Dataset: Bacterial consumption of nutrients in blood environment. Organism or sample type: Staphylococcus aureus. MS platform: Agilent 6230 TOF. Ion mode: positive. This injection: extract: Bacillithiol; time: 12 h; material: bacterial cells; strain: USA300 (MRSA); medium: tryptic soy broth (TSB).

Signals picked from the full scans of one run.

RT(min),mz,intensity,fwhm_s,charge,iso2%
5.45,820.071,9.7e3,5,-,-
5.45,831.061,9.7e3,5,-,-
5.45,384.353,9.4e3,10,-,-
5.45,508.426,9.1e3,5,-,-
5.45,753.552,8.9e3,5,-,-
5.45,842.051,8.8e3,5,-,-
5.45,311.055,8.7e3,7,-,-
5.45,490.239,8.6e3,9,-,-
5.45,868.627,8.5e3,4,-,-
5.45,668.633,7.4e3,9,-,-
5.45,774.537,7.2e3,11,-,-
5.45,546.406,7.2e3,7,-,-
5.45,674.488,7.2e3,4,-,-
5.45,200.108,7.1e3,4,-,-
5.45,670.353,7.0e3,10,-,-
5.45,730.998,6.5e3,6,-,-
5.45,533.274,6.4e3,11,-,-
5.45,616.330,6.2e3,4,-,-
5.45,835.573,5.9e3,6,-,-
5.45,743.065,5.7e3,4,-,-
5.47,231.176,4.8e4,7,1,-
5.47,665.054,2.1e4,7,-,-
5.47,170.157,2.1e4,10,-,-
5.47,204.093,1.7e4,6,-,-
5.47,245.103,1.5e4,9,-,-
5.47,742.562,1.5e4,6,-,-
5.47,576.555,1.5e4,6,-,-
5.47,654.064,1.4e4,4,-,-
5.47,565.568,1.3e4,8,-,-
5.47,731.571,1.1e4,5,-,-
5.47,488.055,9.9e3,5,-,-
5.47,687.035,8.5e3,6,-,-
5.47,499.047,7.4e3,4,-,-
5.47,350.153,6.3e3,6,-,-
5.47,527.166,6.1e3,6,-,-
5.49,341.232,1.8e4,5,-,-
5.49,202.130,1.7e4,4,-,-
5.49,131.962,1.3e4,5,-,-
5.49,372.154,1.3e4,5,-,-
5.49,269.114,1.3e4,11,-,-
